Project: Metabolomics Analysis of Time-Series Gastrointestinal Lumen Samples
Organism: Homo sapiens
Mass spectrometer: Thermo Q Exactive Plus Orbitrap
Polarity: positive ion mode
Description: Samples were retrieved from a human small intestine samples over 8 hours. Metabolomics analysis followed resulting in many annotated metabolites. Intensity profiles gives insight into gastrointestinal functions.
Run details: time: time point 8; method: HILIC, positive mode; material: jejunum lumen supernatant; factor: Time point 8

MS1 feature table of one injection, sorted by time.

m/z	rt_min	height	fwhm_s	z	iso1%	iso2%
88.112	3.95	8.7e5	5	-	-	-
158.082	3.95	2.6e5	9	-	-	-
251.139	3.95	3.6e5	5	1	13	-
214.145	3.96	4.9e5	3	1	9	-
88.112	3.97	8.8e5	4	-	-	-
432.260	3.97	5.3e5	11	-	-	-
207.139	3.98	1.3e6	11	-	-	-
217.057	3.98	3.3e5	7	-	-	-
227.103	3.99	4.7e5	6	1	18	-
387.202	3.99	4.5e5	11	-	-	-
74.097	4.00	1.7e6	4	-	-	-
214.150	4.01	3.7e5	4	-	-	-
431.385	4.02	7.7e5	72	-	-	-
245.187	4.02	4.1e5	6	1	22	-
141.001	4.03	2.4e6	7	-	-	-
484.364	4.03	2.8e5	12	-	-	-
88.112	4.04	9.0e5	2	-	-	-
80.050	4.05	2.9e5	26	-	-	-
74.097	4.06	1.7e6	3	-	-	-
356.280	4.06	8.5e5	6	1	21	-
283.130	4.06	5.5e5	7	1	15	-
77.039	4.07	1.6e6	5	-	-	-
214.148	4.07	5.7e5	11	-	-	-
238.072	4.08	9.8e5	8	1	14	-
190.087	4.08	4.3e5	15	-	-	-
180.066	4.08	2.6e5	7	-	-	-
102.128	4.08	1.6e6	6	-	-	-
222.077	4.08	4.4e5	8	-	-	-
60.045	4.09	8.9e5	19	1	4	-
215.103	4.10	2.9e5	8	-	-	-
114.128	4.11	2.7e5	7	-	-	-
240.098	4.12	3.4e5	10	-	-	-
218.118	4.14	2.8e5	10	-	-	-
77.039	4.15	1.6e6	7	-	-	-
114.092	4.15	4.0e5	101	-	-	-
74.097	4.16	1.6e6	4	-	-	-
174.092	4.16	7.2e5	7	1	14	-
60.045	4.17	8.1e5	5	-	-	-
124.040	4.17	2.0e6	5	1	6	-
112.112	4.17	4.5e5	6	-	-	-
214.034	4.19	5.7e5	5	-	-	-
102.128	4.20	1.4e6	6	-	-	-
86.097	4.20	8.3e5	7	1	4	-
120.081	4.20	2.7e5	6	-	-	-
180.102	4.21	3.0e5	11	-	-	-
301.119	4.22	1.2e6	9	1	18	-
342.265	4.24	5.7e5	7	-	-	-
152.107	4.25	1.1e6	11	-	-	-
214.030	4.27	5.0e5	5	1	15	-
239.118	4.27	3.0e5	12	-	-	-
118.066	4.29	2.4e6	2	-	-	-
74.097	4.30	1.7e6	9	-	-	-
88.112	4.30	1.1e6	3	-	-	-
151.097	4.30	8.2e5	46	-	-	-
214.147	4.30	5.6e5	6	-	-	-
164.107	4.32	4.4e5	16	1	8	-
156.139	4.32	2.7e5	7	-	-	-
77.039	4.33	1.7e6	7	-	-	-
214.149	4.33	5.7e5	3	-	-	-
231.171	4.35	2.8e5	4	-	-	-
102.128	4.37	1.5e6	3	-	-	-
108.081	4.37	1.5e6	5	-	-	-
163.133	4.37	1.0e6	9	-	-	-
214.071	4.37	3.2e5	12	-	-	-
406.187	4.37	4.2e5	8	1	29	-
97.076	4.38	3.1e5	6	-	-	-
88.112	4.39	1.3e6	4	-	-	-
101.079	4.39	6.4e5	44	-	-	-
316.249	4.39	2.8e5	9	-	-	-
102.128	4.39	1.6e6	3	-	-	-
214.031	4.40	5.7e5	5	-	-	-
168.123	4.40	3.5e5	106	1	7	-
74.097	4.41	1.6e6	5	-	-	-
212.104	4.42	1.3e6	5	1	9	-
230.141	4.42	3.5e5	40	-	-	-
100.112	4.43	5.4e5	7	-	-	-
102.128	4.44	1.4e6	2	-	-	-
135.102	4.44	7.1e5	45	-	-	-
163.133	4.45	1.1e6	14	-	-	-
302.233	4.45	1.9e6	10	1	17	-
303.135	4.45	3.4e5	8	1	19	-
138.092	4.46	6.5e5	4	-	-	-
80.134	4.46	4.8e5	3	-	-	-
328.249	4.47	2.0e6	9	1	21	-
60.045	4.47	9.1e5	7	-	-	-
206.118	4.47	7.5e5	7	1	14	-
506.292	4.47	3.4e5	5	1	29	-
466.300	4.48	1.6e6	5	1	32	2
501.337	4.48	1.3e6	5	1	31	-
484.310	4.48	7.4e5	5	1	38	-
243.135	4.48	5.3e5	5	-	-	-
529.368	4.48	5.6e5	5	1	28	-
214.109	4.48	2.6e5	5	-	-	-
197.067	4.49	8.5e5	4	1	7	-
74.097	4.50	1.9e6	9	-	-	-
245.093	4.50	8.5e5	5	1	20	-
80.134	4.50	7.8e5	5	-	-	-
170.060	4.50	3.9e5	6	-	-	-
338.233	4.50	3.6e5	8	-	-	-
102.128	4.51	1.8e6	4	-	-	-
214.034	4.51	6.1e5	5	-	-	-
124.087	4.51	4.3e5	8	-	-	-
214.144	4.52	3.7e5	6	-	-	-
192.102	4.53	5.1e5	8	1	14	-
227.067	4.54	5.6e5	5	1	16	-
86.060	4.54	3.1e5	4	-	-	-
103.956	4.54	2.6e5	4	-	-	-
472.305	4.55	9.3e5	6	1	33	5
144.983	4.56	1.7e6	45	-	-	-
314.233	4.56	1.3e6	7	1	19	-
386.291	4.56	1.2e6	8	1	22	-
81.034	4.56	1.1e6	7	1	8	-
453.345	4.56	7.9e5	11	-	-	-
151.062	4.56	2.2e6	3	1	7	-
283.105	4.56	2.0e6	5	1	11	-
60.045	4.56	8.1e5	6	-	-	-
497.387	4.56	2.7e5	6	-	-	-
214.030	4.57	4.8e5	9	-	-	-
77.039	4.58	1.6e6	8	-	-	-
108.081	4.58	2.7e5	12	-	-	-
88.112	4.59	1.2e6	2	1	8	-
214.147	4.59	6.2e5	16	-	-	-
414.301	4.59	2.0e6	6	1	30	4
434.318	4.59	5.2e5	6	-	-	-
454.348	4.59	2.8e5	9	-	-	-
253.119	4.60	2.8e5	10	-	-	-
92.037	4.60	2.6e5	4	-	-	-
138.092	4.61	1.7e6	9	-	-	-
494.349	4.62	5.9e5	5	1	18	-
151.097	4.63	6.7e5	13	-	-	-
194.118	4.63	4.4e5	8	-	-	-
484.364	4.63	3.9e5	15	-	-	-
466.300	4.63	1.6e6	3	1	29	-
184.064	4.63	1.4e6	5	1	5	6
501.337	4.63	1.3e6	3	1	29	-
484.310	4.63	8.2e5	3	1	27	-
529.368	4.63	4.7e5	4	1	43	-
258.098	4.63	4.5e5	5	-	-	-
226.119	4.64	1.2e6	5	1	11	-
356.244	4.64	3.3e5	6	1	13	-
214.034	4.65	6.1e5	9	1	12	-
300.218	4.66	4.2e5	7	1	19	-
130.087	4.66	3.4e5	4	-	-	-
206.052	4.67	2.5e6	9	-	-	-
205.044	4.67	8.9e5	10	-	-	-
251.049	4.68	8.6e5	8	1	12	-
123.100	4.69	9.6e5	15	-	-	-
252.117	4.69	6.5e5	8	-	-	-
135.102	4.69	6.2e5	11	-	-	-
258.113	4.69	4.1e5	6	-	-	-
132.068	4.69	2.6e5	4	-	-	-
312.218	4.70	2.6e5	8	-	-	-
270.128	4.71	1.3e6	5	1	13	-
479.120	4.71	7.1e5	10	1	26	-
124.087	4.71	4.2e5	11	-	-	-
142.123	4.71	3.3e5	5	-	-	-
208.058	4.71	2.8e5	6	-	-	-
138.092	4.71	2.0e6	5	1	9	-
100.112	4.71	1.1e6	5	-	-	-
223.054	4.71	6.3e5	9	-	-	-
111.056	4.71	2.6e5	17	-	-	-
102.128	4.72	1.8e6	13	-	-	-
328.119	4.72	1.4e6	5	1	21	-
180.102	4.72	3.8e5	11	-	-	-
319.101	4.73	5.4e5	5	-	-	-
214.145	4.73	4.7e5	5	-	-	-
98.097	4.73	3.9e5	4	-	-	-
166.087	4.74	1.0e6	7	1	8	-
279.135	4.74	2.9e5	4	-	-	-
342.177	4.75	3.9e5	5	-	-	-
144.983	4.75	2.1e6	14	-	-	-
227.103	4.75	1.1e6	3	-	-	-
138.092	4.77	1.5e6	5	-	-	-
163.133	4.77	1.1e6	99	-	-	-
288.218	4.77	4.1e5	4	-	-	-
217.155	4.77	3.5e5	3	-	-	-
214.031	4.78	6.0e5	7	-	-	-
333.157	4.78	4.8e5	5	-	-	-
72.081	4.78	2.9e5	63	-	-	-
93.058	4.80	1.6e6	4	-	-	-
94.318	4.80	1.3e6	2	-	-	-
93.814	4.80	1.2e6	3	-	-	-
79.042	4.80	8.1e5	5	-	-	-
92.050	4.80	2.7e5	4	-	-	-
150.092	4.80	2.2e6	7	-	-	-
78.034	4.80	8.9e5	5	-	-	-
93.815	4.80	7.7e5	4	-	-	-
343.198	4.80	3.9e5	2	-	-	-
214.100	4.81	1.4e6	4	-	-	-
214.102	4.81	1.2e6	67	-	-	-
94.317	4.81	7.5e5	3	-	-	-
585.272	4.81	6.6e5	3	1	49	-
347.124	4.81	3.3e5	3	-	-	-
77.039	4.82	1.5e6	10	-	-	-
214.148	4.82	6.3e5	5	-	-	-
136.062	4.82	4.7e5	3	-	-	-
80.050	4.82	4.4e5	7	-	-	-
176.129	4.82	4.1e5	3	-	-	-
310.202	4.83	1.4e6	5	1	22	-
358.260	4.83	9.8e5	4	1	17	-
